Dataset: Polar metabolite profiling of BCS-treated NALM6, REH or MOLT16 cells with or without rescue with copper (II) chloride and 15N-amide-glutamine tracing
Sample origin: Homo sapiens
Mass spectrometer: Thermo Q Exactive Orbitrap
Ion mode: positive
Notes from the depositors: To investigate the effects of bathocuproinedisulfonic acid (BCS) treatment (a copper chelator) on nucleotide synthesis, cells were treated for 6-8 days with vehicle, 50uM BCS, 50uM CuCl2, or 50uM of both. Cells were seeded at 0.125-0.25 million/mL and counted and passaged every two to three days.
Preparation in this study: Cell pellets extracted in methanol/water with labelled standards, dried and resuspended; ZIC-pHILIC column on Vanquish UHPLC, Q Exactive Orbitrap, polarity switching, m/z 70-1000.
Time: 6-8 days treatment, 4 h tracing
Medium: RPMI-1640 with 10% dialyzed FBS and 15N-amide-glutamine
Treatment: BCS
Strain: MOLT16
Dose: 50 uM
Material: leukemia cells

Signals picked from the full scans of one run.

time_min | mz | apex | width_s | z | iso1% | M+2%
5.81 | 122.071 | 1.9e6 | 22 | 1 | 8 | -
5.81 | 140.082 | 1.8e6 | 64 | - | - | -
5.81 | 101.071 | 1.6e6 | 22 | - | - | -
5.81 | 87.092 | 1.6e6 | 20 | - | - | -
5.81 | 103.087 | 1.4e6 | 39 | - | - | -
5.81 | 110.071 | 1.3e6 | 22 | - | - | -
5.81 | 111.092 | 1.3e6 | 22 | - | - | -
5.81 | 97.076 | 9.4e5 | 20 | - | - | -
5.81 | 119.082 | 9.3e5 | 20 | - | - | -
5.81 | 138.103 | 8.9e5 | 23 | - | - | -
5.83 | 132.102 | 3.1e7 | 17 | 1 | 7 | -
5.83 | 139.119 | 1.4e7 | 17 | - | - | -
5.83 | 86.096 | 8.0e6 | 22 | - | - | -
5.83 | 92.110 | 3.0e6 | 16 | - | - | -
5.83 | 263.075 | 1.7e6 | 35 | 1 | 15 | -
5.83 | 364.988 | 1.3e6 | 96 | - | - | -
5.85 | 81.045 | 1.3e6 | 57 | - | - | -
5.85 | 168.012 | 1.2e6 | 122 | - | - | -
5.95 | 125.090 | 4.3e6 | 67 | - | - | -
5.97 | 150.058 | 1.1e6 | 6 | - | - | -
6.17 | 205.097 | 2.5e6 | 22 | 1 | 9 | -
6.19 | 188.071 | 3.4e6 | 22 | 1 | 12 | -
6.27 | 156.072 | 1.8e7 | 19 | - | - | -
6.27 | 150.059 | 1.2e7 | 16 | 1 | 6 | 5
6.27 | 138.049 | 6.1e6 | 23 | - | - | -
6.27 | 133.032 | 4.8e6 | 23 | 1 | 5 | 4
6.34 | 132.102 | 4.4e6 | 16 | - | - | -
6.34 | 337.030 | 1.8e6 | 128 | - | - | -
6.34 | 192.051 | 1.4e6 | 29 | 1 | 8 | -
6.41 | 102.055 | 3.2e6 | 44 | 1 | 4 | -
6.48 | 85.076 | 6.0e6 | 22 | - | - | -
6.48 | 141.066 | 1.3e6 | 20 | - | - | -
6.51 | 159.077 | 8.9e5 | 20 | 1 | 8 | -
6.63 | 124.087 | 3.3e7 | 15 | - | - | -
6.68 | 418.960 | 7.0e6 | 42 | - | - | -
6.68 | 132.102 | 3.9e6 | 18 | - | - | -
6.68 | 217.045 | 1.1e6 | 12 | - | - | -
6.68 | 233.076 | 9.2e5 | 12 | - | - | -
6.78 | 814.930 | 5.5e6 | 37 | 1 | 33 | 24
6.78 | 434.934 | 1.2e6 | 44 | - | - | -
6.78 | 419.964 | 1.1e6 | 41 | - | - | -
6.83 | 171.149 | 2.6e6 | 15 | - | - | -
6.97 | 124.100 | 2.7e6 | 7 | - | - | -
7.00 | 158.154 | 1.8e6 | 16 | 1 | 10 | -
7.07 | 118.086 | 5.6e6 | 19 | 1 | 5 | -
7.07 | 809.975 | 8.3e5 | 6 | - | - | -
7.10 | 124.100 | 3.5e6 | 18 | - | - | -
7.10 | 836.908 | 1.1e6 | 19 | 1 | 31 | 21
7.10 | 77.091 | 9.6e5 | 22 | - | - | -
7.12 | 120.066 | 5.0e6 | 19 | 1 | 4 | -
7.12 | 100.112 | 8.9e5 | 100 | - | - | -
7.14 | 165.051 | 1.3e6 | 22 | 1 | 11 | 14
7.14 | 197.001 | 9.3e5 | 21 | - | - | -
7.17 | 116.071 | 4.7e7 | 7 | - | - | -
7.17 | 124.087 | 3.6e7 | 13 | - | - | -
7.17 | 122.085 | 1.3e7 | 7 | - | - | -
7.22 | 192.051 | 1.7e6 | 10 | 1 | 7 | -
7.22 | 282.082 | 1.5e6 | 9 | - | - | -
7.22 | 139.050 | 1.4e6 | 9 | - | - | -
7.22 | 257.076 | 1.3e6 | 10 | 1 | 11 | -
7.24 | 194.049 | 2.9e6 | 10 | 1 | 7 | 6
7.29 | 306.081 | 1.3e6 | 9 | 1 | 13 | -
7.29 | 202.071 | 1.2e6 | 15 | 1 | 9 | -
7.29 | 275.087 | 8.3e5 | 25 | - | - | -
7.32 | 116.071 | 6.8e7 | 10 | 1 | 6 | -
7.32 | 122.085 | 1.9e7 | 12 | - | - | -
7.32 | 70.065 | 1.8e6 | 13 | 1 | 5 | -
7.32 | 137.082 | 1.3e6 | 10 | - | - | -
7.32 | 814.931 | 1.1e6 | 6 | - | - | -
7.34 | 112.087 | 3.1e6 | 12 | - | - | -
7.34 | 111.092 | 2.0e6 | 9 | - | - | -
7.34 | 97.076 | 1.2e6 | 41 | - | - | -
7.39 | 378.138 | 3.2e6 | 13 | 1 | 15 | -
7.39 | 136.076 | 1.0e6 | 4 | - | - | -
7.41 | 85.076 | 1.7e7 | 6 | - | - | -
7.44 | 116.071 | 3.0e7 | 10 | - | - | -
7.44 | 247.092 | 1.4e6 | 19 | 1 | 10 | -
7.46 | 115.039 | 1.9e6 | 19 | - | - | -
7.46 | 246.068 | 1.1e6 | 22 | 1 | 17 | -
7.49 | 126.103 | 5.9e6 | 43 | 1 | 8 | -
7.49 | 284.069 | 5.0e6 | 63 | - | - | -
7.49 | 128.118 | 4.6e6 | 16 | - | - | -
7.49 | 151.098 | 3.4e6 | 78 | 1 | 7 | -
7.49 | 87.092 | 3.2e6 | 41 | - | - | -
7.49 | 122.072 | 2.4e6 | 26 | 1 | 8 | -
7.49 | 110.071 | 1.8e6 | 26 | - | - | -
7.49 | 86.079 | 1.1e6 | 19 | - | - | -
7.49 | 124.083 | 9.6e5 | 10 | - | - | -
7.51 | 182.081 | 1.4e7 | 9 | 1 | 10 | -
7.51 | 136.076 | 4.7e6 | 15 | - | - | -
7.51 | 165.055 | 3.7e6 | 15 | 1 | 8 | -
7.51 | 191.106 | 1.1e6 | 15 | - | - | -
7.54 | 263.075 | 3.4e7 | 22 | 1 | 12 | 2
7.54 | 192.109 | 1.6e7 | 15 | - | - | -
7.54 | 245.065 | 1.0e7 | 21 | - | - | -
7.54 | 145.100 | 3.9e6 | 10 | - | - | -
7.54 | 285.057 | 3.7e6 | 23 | 1 | 9 | -
7.54 | 174.085 | 3.6e6 | 15 | - | - | -
7.54 | 454.177 | 2.1e6 | 13 | 1 | 13 | -
7.54 | 444.149 | 1.9e6 | 13 | 1 | 24 | -
